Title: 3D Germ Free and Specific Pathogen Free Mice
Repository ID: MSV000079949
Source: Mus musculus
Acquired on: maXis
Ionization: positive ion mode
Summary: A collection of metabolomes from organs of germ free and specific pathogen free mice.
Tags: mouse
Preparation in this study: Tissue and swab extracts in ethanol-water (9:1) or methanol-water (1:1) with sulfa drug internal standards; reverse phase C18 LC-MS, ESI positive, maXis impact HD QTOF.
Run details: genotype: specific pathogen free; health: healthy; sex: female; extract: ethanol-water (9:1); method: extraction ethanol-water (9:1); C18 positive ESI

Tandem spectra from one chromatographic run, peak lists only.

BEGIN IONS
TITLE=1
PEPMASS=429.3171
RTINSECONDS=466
429.319 999
369.221 60
324.368 99
324.323 70
311.292 71
139.039 54
121.103 81
107.055 66
98.982 57
93.932 59
END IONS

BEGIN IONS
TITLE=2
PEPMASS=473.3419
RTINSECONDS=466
473.344 999
291.245 122
237.148 99
229.097 104
220.895 120
183.104 105
177.089 92
165.089 87
164.933 94
149.096 115
END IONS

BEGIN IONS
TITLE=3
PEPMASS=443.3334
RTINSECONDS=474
443.338 999
376.330 110
325.275 134
302.140 95
236.207 117
215.058 129
181.127 100
181.079 105
176.053 107
163.133 112
END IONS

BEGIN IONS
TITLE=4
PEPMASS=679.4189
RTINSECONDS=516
679.417 999
528.305 25
522.802 18
472.238 25
409.242 18
350.278 20
339.151 18
267.120 20
184.071 39
60.000 17
END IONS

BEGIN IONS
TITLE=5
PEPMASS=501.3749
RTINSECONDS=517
501.378 999
428.364 97
374.235 116
285.191 100
258.182 108
225.152 155
201.017 98
195.075 98
192.852 98
123.078 92
END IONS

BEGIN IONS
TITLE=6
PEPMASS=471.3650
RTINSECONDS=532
471.369 999
426.356 119
363.197 112
353.213 108
243.082 112
193.091 112
164.933 177
140.070 105
124.093 124
105.068 121
END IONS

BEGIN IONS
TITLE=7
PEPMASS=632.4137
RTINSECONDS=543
632.410 999
629.416 223
572.392 163
550.307 124
521.290 120
520.290 322
460.270 187
313.203 144
277.142 122
140.069 175
END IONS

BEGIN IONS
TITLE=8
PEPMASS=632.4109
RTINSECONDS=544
632.411 999
630.400 275
629.327 212
576.353 168
572.393 480
521.294 293
461.264 242
353.264 164
293.207 291
225.080 166
END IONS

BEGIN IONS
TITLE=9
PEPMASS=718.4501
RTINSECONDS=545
718.443 999
715.445 115
659.419 145
473.157 113
350.282 108
337.125 153
335.174 151
321.239 126
250.173 183
125.062 118
END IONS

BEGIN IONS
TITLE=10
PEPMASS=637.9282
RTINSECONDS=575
636.410 761
635.377 607
634.420 999
578.331 592
341.189 715
211.096 853
203.128 961
201.118 576
200.130 646
87.045 630
END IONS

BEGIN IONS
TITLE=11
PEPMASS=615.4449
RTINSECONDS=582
615.443 999
612.410 137
459.295 152
404.770 141
389.908 132
327.149 141
317.230 134
309.038 150
294.239 132
109.105 150
END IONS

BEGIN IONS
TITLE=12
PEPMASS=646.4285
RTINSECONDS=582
646.430 999
587.411 107
586.404 303
535.309 105
534.299 98
474.283 158
280.154 95
262.147 138
234.147 175
216.098 97
END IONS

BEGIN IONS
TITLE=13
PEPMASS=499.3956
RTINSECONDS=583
499.394 999
471.041 88
365.230 88
324.787 116
205.138 101
202.898 92
201.019 99
200.853 90
179.077 102
110.104 114
END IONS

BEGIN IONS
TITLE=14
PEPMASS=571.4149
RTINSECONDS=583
571.415 999
569.310 188
309.164 118
227.191 126
211.083 124
205.112 131
185.092 118
123.120 122
118.086 118
89.060 120
END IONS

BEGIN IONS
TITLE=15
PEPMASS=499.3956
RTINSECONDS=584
499.394 999
497.383 180
497.216 127
455.384 140
365.302 116
201.093 111
193.767 127
165.168 126
140.075 126
125.082 111
END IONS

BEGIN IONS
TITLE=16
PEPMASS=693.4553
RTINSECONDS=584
693.460 999
691.429 115
505.345 252
437.211 213
409.419 118
392.334 111
373.174 102
284.816 114
211.204 105
211.095 159
END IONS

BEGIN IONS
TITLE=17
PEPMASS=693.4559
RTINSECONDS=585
693.453 999
691.451 186
690.440 166
325.164 118
325.135 167
243.131 140
241.049 115
227.131 120
224.133 116
213.028 126
END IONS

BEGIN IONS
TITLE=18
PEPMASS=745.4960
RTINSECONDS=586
745.495 999
686.478 306
685.477 648
664.505 223
663.496 256
329.180 197
283.171 154
233.174 284
193.092 154
184.073 240
END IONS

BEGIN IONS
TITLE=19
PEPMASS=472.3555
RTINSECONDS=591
363.231 589
362.229 999
273.063 415
197.082 634
171.065 567
153.056 556
135.047 578
118.088 399
105.073 488
97.065 550
END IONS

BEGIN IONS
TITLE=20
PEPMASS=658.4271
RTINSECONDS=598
658.428 999
656.466 192
599.530 166
599.439 453
434.958 166
427.171 213
413.260 220
292.151 244
283.117 195
234.115 174
END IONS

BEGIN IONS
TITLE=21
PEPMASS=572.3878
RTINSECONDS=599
572.390 999
570.427 334
527.433 226
512.365 265
400.244 337
288.129 257
266.142 508
249.128 243
248.129 494
124.085 265
END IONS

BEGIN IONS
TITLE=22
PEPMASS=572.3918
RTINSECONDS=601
572.388 999
512.368 282
460.265 449
400.245 404
266.138 180
248.126 332
248.090 173
230.113 166
203.107 157
177.089 220
END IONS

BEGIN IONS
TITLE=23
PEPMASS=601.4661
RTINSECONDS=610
601.465 999
599.533 100
599.419 102
598.487 189
461.274 102
441.260 96
435.316 90
431.072 95
139.049 90
76.060 92
END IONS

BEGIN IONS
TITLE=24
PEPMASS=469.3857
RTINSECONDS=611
469.387 999
467.333 116
435.055 134
423.245 116
305.253 142
170.109 140
163.824 126
162.010 114
148.985 114
80.947 122
END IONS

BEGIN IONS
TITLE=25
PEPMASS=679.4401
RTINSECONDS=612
679.435 999
677.418 311
663.438 271
620.420 171
567.308 230
551.329 185
293.170 279
257.100 185
255.074 179
239.090 415
END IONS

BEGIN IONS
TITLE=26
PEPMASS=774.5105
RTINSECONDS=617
774.515 999
772.490 228
714.494 148
436.209 107
422.277 116
335.167 97
334.171 159
270.178 120
184.075 153
175.134 102
END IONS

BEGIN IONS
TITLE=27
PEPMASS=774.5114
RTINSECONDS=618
774.513 999
772.499 238
714.486 147
386.841 143
352.186 197
334.159 201
297.131 288
277.102 165
270.161 151
184.074 214
END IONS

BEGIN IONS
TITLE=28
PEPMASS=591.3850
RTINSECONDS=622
591.387 999
589.432 237
589.372 293
532.354 220
531.364 243
479.263 509
474.283 247
405.190 199
211.060 295
193.049 249
END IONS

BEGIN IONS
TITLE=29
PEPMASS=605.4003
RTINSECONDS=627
605.402 768
603.433 656
602.490 231
602.437 999
546.386 222
545.383 212
491.324 386
490.308 381
225.078 346
207.063 362
END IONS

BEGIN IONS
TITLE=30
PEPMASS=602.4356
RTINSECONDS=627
602.434 999
600.418 308
599.524 112
491.305 89
490.307 213
488.296 198
461.364 81
320.000 85
227.096 103
225.073 192
END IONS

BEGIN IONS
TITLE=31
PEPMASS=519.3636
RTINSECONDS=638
519.363 999
517.419 420
517.384 278
517.336 191
471.416 239
408.237 252
407.239 265
280.161 189
207.108 194
124.089 328
END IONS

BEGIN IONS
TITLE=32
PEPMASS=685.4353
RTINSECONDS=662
685.432 999
683.428 310
383.252 159
345.166 161
316.190 161
261.167 213
227.082 143
222.149 147
219.067 147
159.141 143
END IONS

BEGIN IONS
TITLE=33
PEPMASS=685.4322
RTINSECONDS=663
685.434 999
683.364 178
631.540 173
457.361 155
385.234 155
343.227 187
265.159 164
213.225 159
200.120 157
107.968 150
END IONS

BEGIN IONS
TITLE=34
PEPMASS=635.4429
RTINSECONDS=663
635.449 999
633.430 478
523.323 110
522.338 100
521.311 186
520.572 107
447.253 97
305.202 96
133.101 111
107.969 123
END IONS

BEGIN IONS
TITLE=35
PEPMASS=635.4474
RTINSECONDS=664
635.447 999
633.435 319
523.326 226
521.306 87
489.326 74
461.362 76
409.180 83
301.146 116
163.008 70
152.084 79
END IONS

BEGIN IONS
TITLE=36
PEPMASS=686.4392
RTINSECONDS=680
686.438 999
684.365 258
660.434 225
615.455 228
317.149 238
301.170 308
221.084 241
191.122 222
173.989 222
156.062 232
END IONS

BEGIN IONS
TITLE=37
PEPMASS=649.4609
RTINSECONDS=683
649.460 999
647.445 538
589.450 100
538.342 78
537.332 257
425.218 76
368.090 69
365.189 92
229.072 72
213.075 252
END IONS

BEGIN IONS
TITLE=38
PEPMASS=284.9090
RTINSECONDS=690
244.120 731
240.231 999
227.064 645
225.077 623
202.057 602
181.086 655
171.999 709
125.131 623
121.068 655
109.105 602
END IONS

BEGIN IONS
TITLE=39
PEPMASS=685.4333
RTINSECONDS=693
685.430 999
683.437 180
529.198 137
415.218 141
412.981 141
391.200 132
353.192 135
331.180 150
285.130 130
211.071 132
END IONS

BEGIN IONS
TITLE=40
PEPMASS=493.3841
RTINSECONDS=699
493.383 999
491.297 127
461.447 99
382.262 184
381.261 617
365.202 97
269.134 445
195.116 87
193.009 93
80.951 85
END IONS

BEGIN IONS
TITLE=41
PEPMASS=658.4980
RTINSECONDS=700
658.499 999
656.481 554
546.374 167
545.366 120
544.352 278
371.164 105
226.956 131
225.072 114
193.158 106
131.092 116
END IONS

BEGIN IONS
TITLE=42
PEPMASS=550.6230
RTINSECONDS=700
550.625 999
443.386 105
421.891 117
381.257 105
371.160 134
279.164 122
226.083 105
154.101 107
127.111 104
123.047 105
END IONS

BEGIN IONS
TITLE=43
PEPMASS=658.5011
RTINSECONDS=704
658.503 999
656.486 150
549.343 50
547.379 75
546.374 213
545.360 84
544.365 68
434.258 106
225.078 86
207.064 91
END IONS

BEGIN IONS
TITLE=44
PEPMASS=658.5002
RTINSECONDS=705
658.500 999
656.492 57
656.342 48
548.374 57
547.382 110
546.372 197
544.364 51
489.320 54
402.163 47
225.078 83
END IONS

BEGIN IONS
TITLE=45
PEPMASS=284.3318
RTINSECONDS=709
284.331 999
246.135 116
242.283 116
217.142 142
191.112 144
184.213 142
184.061 120
163.154 130
121.076 122
117.067 120
END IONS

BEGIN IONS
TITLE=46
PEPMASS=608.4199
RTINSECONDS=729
608.418 999
520.581 202
485.355 141
454.496 112
423.838 118
402.247 124
355.116 141
282.313 478
277.212 133
185.154 114
END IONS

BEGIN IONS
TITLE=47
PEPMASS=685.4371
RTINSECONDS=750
685.438 999
615.401 121
571.506 125
569.375 162
385.177 138
336.805 138
271.110 121
242.995 119
231.009 125
218.929 119
END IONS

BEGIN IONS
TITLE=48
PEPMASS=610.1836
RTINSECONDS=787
357.066 718
356.069 469
355.070 999
299.060 442
285.006 390
284.313 262
282.316 686
239.093 493
221.086 382
149.047 477
END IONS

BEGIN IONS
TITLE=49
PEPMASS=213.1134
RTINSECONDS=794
213.111 999
175.110 166
174.094 216
173.095 251
146.088 309
145.077 398
136.059 159
133.069 389
131.073 269
124.159 166
END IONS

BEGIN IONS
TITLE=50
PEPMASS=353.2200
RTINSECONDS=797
231.142 157
230.141 903
205.104 117
184.122 120
183.142 106
172.090 175
149.092 150
148.088 999
124.089 190
105.053 112
END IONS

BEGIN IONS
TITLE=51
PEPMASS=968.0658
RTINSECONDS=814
923.005 282
922.011 999
893.524 128
806.962 132
791.687 195
575.236 122
482.730 130
445.100 122
366.845 158
99.079 136
END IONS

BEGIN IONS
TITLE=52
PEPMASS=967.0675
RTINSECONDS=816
922.198 200
922.012 999
495.258 106
459.809 108
323.913 100
289.321 151
264.936 92
248.898 102
230.891 118
83.062 129
END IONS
